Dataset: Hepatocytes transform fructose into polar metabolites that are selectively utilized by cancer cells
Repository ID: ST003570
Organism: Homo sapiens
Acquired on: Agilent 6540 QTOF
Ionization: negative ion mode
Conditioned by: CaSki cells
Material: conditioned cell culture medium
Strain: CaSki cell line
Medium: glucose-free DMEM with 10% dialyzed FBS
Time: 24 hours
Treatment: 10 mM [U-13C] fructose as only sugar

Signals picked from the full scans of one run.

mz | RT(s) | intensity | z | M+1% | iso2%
58.030 | 77 | 8.0e2 | - | - | -
794.958 | 77 | 6.3e2 | - | - | -
214.836 | 78 | 1.3e3 | - | - | -
594.972 | 78 | 8.8e2 | - | - | -
448.176 | 79 | 1.2e3 | - | - | -
324.985 | 79 | 1.0e3 | - | - | -
212.836 | 79 | 8.1e2 | - | - | -
268.930 | 79 | 6.3e2 | - | - | -
171.103 | 80 | 1.4e3 | - | - | -
123.997 | 80 | 7.4e2 | - | - | -
134.868 | 81 | 9.6e2 | - | - | -
91.023 | 81 | 8.0e2 | - | - | -
562.803 | 81 | 7.6e2 | - | - | -
235.145 | 82 | 1.3e3 | - | - | -
123.060 | 82 | 9.1e2 | - | - | -
107.936 | 82 | 7.3e2 | - | - | -
432.820 | 82 | 6.3e2 | - | - | -
326.856 | 82 | 5.4e2 | - | - | -
150.096 | 83 | 1.1e3 | - | - | -
946.671 | 83 | 9.3e2 | - | - | -
628.776 | 83 | 9.1e2 | - | - | -
546.834 | 83 | 8.3e2 | - | - | -
212.839 | 83 | 8.2e2 | - | - | -
962.645 | 83 | 7.0e2 | - | - | -
313.058 | 84 | 9.8e2 | - | - | -
250.035 | 84 | 9.6e2 | - | - | -
994.947 | 84 | 8.2e2 | - | - | -
238.930 | 84 | 7.6e2 | - | - | -
190.946 | 84 | 6.2e2 | - | - | -
111.001 | 84 | 5.6e2 | - | - | -
191.132 | 85 | 1.9e3 | - | - | -
944.950 | 85 | 7.3e2 | - | - | -
328.907 | 85 | 6.4e2 | - | - | -
490.966 | 85 | 6.3e2 | - | - | -
162.962 | 86 | 1.7e3 | - | - | -
494.979 | 86 | 1.2e3 | - | - | -
562.870 | 86 | 9.7e2 | - | - | -
464.193 | 86 | 9.6e2 | - | - | -
336.326 | 86 | 6.4e2 | - | - | -
227.206 | 87 | 9.0e2 | - | - | -
794.952 | 87 | 5.9e2 | - | - | -
431.003 | 88 | 1.9e3 | - | - | -
291.000 | 88 | 5.8e2 | - | - | -
201.107 | 89 | 1.8e3 | - | - | -
238.980 | 89 | 1.2e3 | - | - | -
227.112 | 89 | 1.2e3 | - | - | -
280.987 | 89 | 7.9e2 | - | - | -
238.115 | 89 | 7.4e2 | - | - | -
158.995 | 90 | 9.7e2 | - | - | -
95.061 | 91 | 7.3e2 | - | - | -
123.999 | 92 | 9.5e2 | - | - | -
422.984 | 92 | 8.0e2 | - | - | -
258.917 | 92 | 7.7e2 | - | - | -
240.089 | 93 | 1.7e3 | - | - | -
162.959 | 93 | 1.7e3 | - | - | -
424.984 | 93 | 1.0e3 | - | - | -
250.035 | 94 | 1.1e3 | - | - | -
288.899 | 94 | 1.1e3 | - | - | -
146.981 | 94 | 9.9e2 | - | - | -
117.961 | 94 | 7.3e2 | - | - | -
272.927 | 95 | 1.0e3 | - | - | -
946.663 | 95 | 6.6e2 | - | - | -
962.644 | 95 | 6.4e2 | - | - | -
236.932 | 95 | 5.8e2 | - | - | -
139.006 | 96 | 7.8e2 | - | - | -
982.006 | 96 | 7.1e2 | - | - | -
288.979 | 96 | 5.8e2 | - | - | -
135.945 | 97 | 9.7e2 | - | - | -
185.078 | 97 | 8.0e2 | - | - | -
456.841 | 98 | 1.1e3 | - | - | -
161.952 | 98 | 8.4e2 | - | - | -
840.701 | 98 | 7.5e2 | - | - | -
205.835 | 98 | 6.1e2 | - | - | -
169.101 | 99 | 9.7e2 | - | - | -
117.957 | 99 | 7.7e2 | - | - | -
134.868 | 99 | 7.2e2 | - | - | -
628.773 | 99 | 7.1e2 | - | - | -
190.999 | 99 | 5.8e2 | - | - | -
107.936 | 100 | 7.4e2 | - | - | -
856.681 | 100 | 6.0e2 | - | - | -
212.838 | 101 | 9.5e2 | - | - | -
214.837 | 101 | 7.9e2 | - | - | -
506.828 | 101 | 5.4e2 | - | - | -
440.860 | 102 | 8.0e2 | - | - | -
196.870 | 102 | 6.8e2 | - | - | -
238.923 | 102 | 6.0e2 | - | - | -
348.872 | 103 | 1.9e3 | - | - | -
98.960 | 103 | 9.2e2 | - | - | -
538.790 | 103 | 5.7e2 | - | - | -
461.901 | 104 | 1.0e3 | - | - | -
872.650 | 104 | 7.8e2 | - | - | -
98.957 | 104 | 6.3e2 | - | - | -
91.054 | 104 | 6.2e2 | - | - | -
437.806 | 104 | 6.1e2 | - | - | -
227.206 | 104 | 5.9e2 | - | - | -
651.814 | 104 | 5.6e2 | - | - | -
183.939 | 104 | 5.5e2 | - | - | -
104.002 | 104 | 5.4e2 | - | - | -
346.875 | 105 | 2.0e3 | - | - | -
348.875 | 105 | 1.6e3 | - | - | -
328.907 | 105 | 1.4e3 | - | - | -
426.841 | 105 | 1.2e3 | - | - | -
149.004 | 106 | 1.9e3 | - | - | -
856.675 | 106 | 6.7e2 | - | - | -
208.116 | 106 | 6.0e2 | - | - | -
750.720 | 106 | 5.4e2 | - | - | -
178.848 | 107 | 6.6e2 | - | - | -
1068.607 | 107 | 6.4e2 | - | - | -
214.835 | 108 | 9.3e2 | - | - | -
158.996 | 108 | 6.8e2 | - | - | -
311.170 | 108 | 6.8e2 | - | - | -
128.041 | 108 | 5.9e2 | - | - | -
142.015 | 109 | 6.8e2 | - | - | -
135.953 | 109 | 6.4e2 | - | - | -
105.938 | 110 | 1.3e3 | - | - | -
145.075 | 110 | 1.1e3 | - | - | -
294.180 | 110 | 1.0e3 | - | - | -
89.022 | 110 | 7.3e2 | - | - | -
205.864 | 110 | 6.3e2 | - | - | -
644.963 | 110 | 5.9e2 | - | - | -
1078.577 | 110 | 5.8e2 | - | - | -
978.628 | 110 | 5.7e2 | - | - | -
143.111 | 110 | 5.6e2 | - | - | -
438.966 | 111 | 6.1e2 | - | - | -
71.013 | 112 | 1.4e3 | - | - | -
158.993 | 113 | 8.9e2 | - | - | -
981.993 | 113 | 6.9e2 | - | - | -
183.937 | 113 | 5.5e2 | - | - | -
311.176 | 114 | 8.9e2 | - | - | -
161.048 | 114 | 7.5e2 | - | - | -
108.997 | 115 | 1.5e3 | - | - | -
161.954 | 115 | 9.4e2 | - | - | -
178.844 | 116 | 8.4e2 | - | - | -
336.330 | 116 | 6.0e2 | - | - | -
59.016 | 116 | 6.0e2 | - | - | -
644.751 | 116 | 5.9e2 | - | - | -
660.720 | 117 | 7.0e2 | - | - | -
417.843 | 117 | 6.9e2 | - | - | -
95.063 | 117 | 6.8e2 | - | - | -
372.976 | 117 | 5.5e2 | - | - | -
338.913 | 118 | 1.2e3 | - | - | -
145.979 | 118 | 1.0e3 | - | - | -
440.862 | 118 | 6.4e2 | - | - | -
994.592 | 118 | 6.3e2 | - | - | -
176.842 | 118 | 5.6e2 | - | - | -
130.060 | 119 | 1.3e3 | - | - | -
699.612 | 119 | 1.0e3 | - | - | -
848.625 | 119 | 7.7e2 | - | - | -
651.814 | 119 | 6.7e2 | - | - | -
174.963 | 120 | 9.0e2 | - | - | -
241.219 | 120 | 5.9e2 | - | - | -
106.006 | 121 | 1.6e3 | - | - | -
227.202 | 121 | 1.2e3 | - | - | -
117.962 | 121 | 1.0e3 | - | - | -
104.045 | 121 | 8.0e2 | - | - | -
391.004 | 121 | 6.8e2 | - | - | -
180.987 | 121 | 6.8e2 | - | - | -
644.971 | 121 | 5.9e2 | - | - | -
649.808 | 122 | 5.9e2 | - | - | -
116.043 | 123 | 1.1e3 | - | - | -
157.126 | 123 | 1.1e3 | - | - | -
578.778 | 123 | 7.8e2 | - | - | -
199.172 | 123 | 7.0e2 | - | - | -
230.990 | 124 | 1.1e3 | - | - | -
122.000 | 124 | 6.9e2 | - | - | -
163.043 | 125 | 1.3e3 | - | - | -
117.958 | 125 | 8.5e2 | - | - | -
766.695 | 125 | 6.5e2 | - | - | -
91.023 | 126 | 1.6e3 | - | - | -
281.254 | 126 | 8.7e2 | - | - | -
325.188 | 127 | 1.8e3 | - | - | -
280.987 | 127 | 1.2e3 | - | - | -
381.211 | 127 | 8.4e2 | - | - | -
89.020 | 127 | 6.3e2 | - | - | -
133.014 | 128 | 1.7e3 | - | - | -
456.839 | 128 | 1.5e3 | - | - | -
342.828 | 128 | 1.3e3 | - | - | -
488.792 | 128 | 1.1e3 | - | - | -
156.006 | 128 | 8.6e2 | - | - | -
368.846 | 128 | 6.3e2 | - | - | -
57.060 | 128 | 6.1e2 | - | - | -
444.977 | 129 | 1.9e3 | - | - | -
334.900 | 129 | 1.9e3 | - | - | -
382.824 | 129 | 1.5e3 | - | - | -
538.785 | 129 | 1.3e3 | - | - | -
644.966 | 129 | 1.3e3 | - | - | -
320.850 | 129 | 9.9e2 | - | - | -
588.962 | 129 | 8.0e2 | - | - | -
422.979 | 129 | 6.9e2 | - | - | -
158.913 | 129 | 6.9e2 | - | - | -
428.839 | 130 | 1.9e3 | - | - | -
538.963 | 130 | 1.8e3 | - | - | -
388.973 | 130 | 1.8e3 | - | - | -
448.795 | 130 | 1.7e3 | - | - | -
488.975 | 130 | 1.6e3 | - | - | -
288.897 | 130 | 1.4e3 | - | - | -
236.096 | 130 | 1.3e3 | - | - | -
994.950 | 130 | 1.1e3 | - | - | -
524.963 | 130 | 1.0e3 | - | - | -
522.810 | 130 | 1.0e3 | - | - | -
